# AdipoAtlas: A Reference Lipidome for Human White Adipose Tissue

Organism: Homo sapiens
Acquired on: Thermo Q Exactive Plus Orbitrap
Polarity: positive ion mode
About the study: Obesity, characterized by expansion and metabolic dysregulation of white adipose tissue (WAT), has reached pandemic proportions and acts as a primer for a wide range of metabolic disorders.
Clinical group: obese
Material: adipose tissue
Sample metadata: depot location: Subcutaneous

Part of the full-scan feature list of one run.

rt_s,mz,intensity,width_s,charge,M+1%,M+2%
146,556.370,5.1e5,6,2,61,-
146,368.720,4.6e5,7,2,27,-
146,585.407,4.0e5,10,-,-,-
146,882.608,4.0e5,22,1,62,-
146,579.929,3.8e5,5,2,46,-
146,364.226,3.7e5,8,2,32,-
146,315.615,3.4e5,6,-,-,-
146,561.054,2.7e5,16,-,-,-
146,435.257,2.3e5,5,2,60,-
146,616.892,2.3e5,10,-,-,-
147,431.198,1.7e6,5,1,27,-
147,579.391,9.7e5,29,2,61,-
147,568.388,7.1e5,6,2,67,-
147,301.119,5.8e5,7,1,20,-
147,736.433,5.0e5,7,1,33,-
147,333.145,4.6e5,5,-,-,-
147,525.354,3.9e5,6,3,88,-
148,150.113,1.8e6,9,1,14,-
148,214.084,3.6e5,12,-,-,-
148,551.396,3.6e5,5,2,54,-
148,551.359,2.6e5,9,-,-,-
148,377.233,1.8e6,9,1,13,-
148,394.518,3.9e5,6,-,-,-
149,154.098,2.4e6,12,1,9,-
149,579.427,6.3e5,5,-,-,-
149,394.267,4.3e5,5,2,49,-
149,406.236,2.9e5,29,-,-,-
149,315.816,4.0e5,5,-,-,-
151,178.109,1.1e6,5,-,-,-
151,176.093,8.3e5,4,-,-,-
151,194.140,5.6e5,9,-,-,-
151,177.114,5.2e5,8,-,-,-
151,217.120,5.0e5,5,-,-,-
151,167.093,4.8e5,5,-,-,-
151,202.109,3.3e5,3,-,-,-
151,181.145,2.7e5,9,-,-,-
151,208.120,2.5e5,22,-,-,-
152,244.227,5.5e5,5,1,16,-
152,529.364,2.4e5,16,-,-,-
152,350.269,6.9e5,9,1,23,-
152,705.520,5.2e5,11,1,43,-
152,184.986,3.2e5,8,-,-,-
153,413.251,1.7e6,6,1,22,-
153,391.269,3.3e5,6,-,-,-
153,227.201,4.3e5,7,-,-,-
154,314.233,6.3e5,5,1,27,-
154,214.085,3.3e5,21,-,-,-
155,550.344,4.3e5,6,1,35,-
155,558.404,3.4e5,4,-,-,-
155,664.375,3.0e5,6,-,-,-
156,171.027,7.7e5,4,-,-,-
156,650.440,4.9e5,16,2,73,-
156,166.071,3.2e5,5,-,-,-
156,615.420,5.8e5,25,-,-,-
156,428.250,4.3e5,13,-,-,-
156,904.621,3.7e5,12,2,76,-
156,883.110,3.7e5,22,-,-,-
156,594.415,3.6e5,6,2,47,-
156,636.425,3.5e5,5,2,71,-
156,380.265,3.1e5,4,-,-,-
156,431.630,2.6e5,10,-,-,-
157,615.456,1.4e6,5,2,67,-
157,208.097,1.3e6,5,1,13,-
157,188.092,1.2e6,4,-,-,-
157,323.473,9.9e5,9,2,35,-
157,499.287,3.9e5,6,-,-,-
157,398.342,9.4e5,5,1,30,-
157,258.980,4.6e5,9,-,-,-
157,576.398,2.6e5,13,-,-,-
157,344.316,2.3e5,6,-,-,-
158,601.404,1.6e6,22,2,57,-
158,166.087,9.7e5,8,-,-,-
158,430.961,8.3e5,5,-,-,-
158,152.071,4.4e5,5,-,-,-
158,660.417,3.0e5,13,-,-,-
158,259.180,2.9e5,8,-,-,-
158,651.446,2.4e5,16,-,-,-
158,384.254,1.6e6,10,1,25,-
158,315.688,1.1e6,5,2,34,-
158,854.576,1.1e6,11,2,91,-
158,165.077,4.9e5,16,-,-,-
158,386.239,4.6e5,7,-,-,-
158,609.092,3.4e5,14,3,95,-
159,357.698,2.8e6,6,2,38,-
159,613.341,2.6e6,5,1,31,9
159,304.697,2.3e6,5,2,34,-
159,697.362,2.0e6,6,1,33,-
159,604.355,1.2e6,8,1,32,-
159,629.315,9.0e5,5,1,35,-
159,868.592,9.0e5,8,2,82,-
159,349.185,7.5e5,6,2,31,-
159,307.174,7.2e5,5,2,29,-
159,315.157,7.0e5,6,2,31,-
159,580.399,6.3e5,4,2,46,-
159,890.605,5.4e5,10,2,92,-
159,713.336,5.1e5,6,1,38,-
159,599.748,4.9e5,9,3,108,-
159,365.685,4.8e5,7,-,-,-
159,164.093,3.7e5,7,-,-,-
159,422.249,3.4e5,10,2,50,-
159,610.906,3.3e5,6,-,-,-
159,720.438,2.4e5,6,-,-,-
159,216.125,2.3e5,8,-,-,-
159,360.176,2.3e5,8,-,-,-
159,623.417,1.8e6,9,2,67,-
159,338.194,1.6e6,5,2,39,-
159,622.365,1.0e6,11,1,30,-
159,622.409,8.8e5,5,2,56,-
159,876.590,8.5e5,10,2,77,-
159,590.403,7.9e5,7,3,78,-
159,357.167,6.2e5,7,2,36,-
159,601.440,5.9e5,4,2,62,-
159,296.183,4.9e5,5,2,46,-
159,575.729,4.8e5,17,3,112,-
159,590.903,3.4e5,5,-,-,-
159,573.373,3.1e5,9,-,-,-
159,229.120,3.1e5,9,-,-,-
159,589.866,2.6e5,13,-,-,-
159,856.081,2.5e5,10,-,-,-
160,203.139,1.1e6,10,-,-,-
160,637.433,9.7e5,13,2,59,-
160,167.093,4.0e5,6,-,-,-
160,585.073,3.7e5,16,-,-,-
160,233.151,3.5e5,18,-,-,-
160,169.109,3.4e5,10,-,-,-
160,164.118,2.6e5,9,-,-,-
160,153.114,2.8e6,16,-,-,-
160,167.129,1.1e6,8,-,-,-
160,180.125,7.7e5,7,-,-,-
160,394.267,5.1e5,3,-,-,-
160,394.518,3.9e5,5,-,-,-
160,315.615,3.6e5,3,-,-,-
160,221.151,2.9e5,11,-,-,-
160,344.353,2.4e5,5,-,-,-
160,156.113,2.3e5,8,-,-,-
160,194.104,2.3e5,6,-,-,-
160,861.598,2.3e5,8,-,-,-
161,192.125,1.4e6,7,-,-,-
161,236.149,1.1e6,11,1,15,-
161,336.254,1.0e6,6,1,25,-
161,190.109,9.7e5,24,-,-,-
161,158.093,3.4e5,10,-,-,-
161,578.383,3.1e5,6,2,61,-
161,252.929,2.9e5,5,-,-,-
161,525.354,2.9e5,4,3,94,-
161,288.278,2.6e5,6,-,-,-
161,457.270,2.3e5,5,-,-,-
162,302.306,1.4e6,8,1,20,-
162,336.568,8.9e5,3,3,75,-
162,508.385,5.2e5,5,1,25,-
162,316.285,5.0e5,7,-,-,-
162,504.349,4.3e5,9,-,-,-
162,315.149,2.5e5,3,-,-,-
162,193.175,2.5e5,4,-,-,-
162,441.275,9.9e5,5,1,35,-
162,431.296,6.9e5,4,-,-,-
162,855.580,5.6e5,19,-,-,-
162,315.816,4.0e5,4,-,-,-
162,254.175,3.5e5,3,-,-,-
162,293.191,3.3e5,5,-,-,-
162,394.769,3.1e5,4,-,-,-
162,633.110,3.1e5,6,-,-,-
162,591.074,2.9e5,15,3,67,-
162,673.460,2.7e5,7,-,-,-
163,270.279,1.9e6,7,1,26,-
163,323.723,7.9e5,5,-,-,-
163,161.082,7.1e5,7,-,-,-
163,177.114,7.0e5,9,-,-,-
163,252.678,5.8e5,9,-,-,-
163,179.093,5.5e5,15,-,-,-
163,202.109,4.6e5,17,-,-,-
163,407.200,3.8e5,4,-,-,-
163,672.453,3.3e5,13,-,-,-
163,214.085,3.2e5,13,-,-,-
163,191.129,2.8e5,7,-,-,-
163,611.879,2.8e5,18,2,63,-
163,183.124,2.4e5,17,-,-,-
163,220.120,2.3e5,9,-,-,-
163,203.104,2.3e5,10,-,-,-
163,165.114,2.1e6,10,-,-,-
163,179.129,6.5e5,13,-,-,-
163,155.129,5.6e5,11,-,-,-
163,175.098,5.3e5,8,-,-,-
163,473.411,4.5e5,6,1,44,-
163,231.136,4.4e5,7,-,-,-
163,504.850,2.9e5,4,-,-,-
163,386.399,2.8e5,22,-,-,-
164,163.098,2.5e6,13,1,8,-
164,194.140,7.7e5,5,-,-,-
164,204.125,7.7e5,12,-,-,-
164,206.140,6.6e5,7,-,-,-
164,167.093,5.7e5,4,-,-,-
164,152.118,5.7e5,8,-,-,-
164,169.145,4.7e5,10,-,-,-
164,181.109,4.6e5,16,-,-,-
164,188.093,3.9e5,12,-,-,-
164,150.103,3.6e5,8,-,-,-
164,152.082,3.6e5,5,-,-,-
164,156.077,3.3e5,9,-,-,-
164,208.156,3.2e5,9,-,-,-
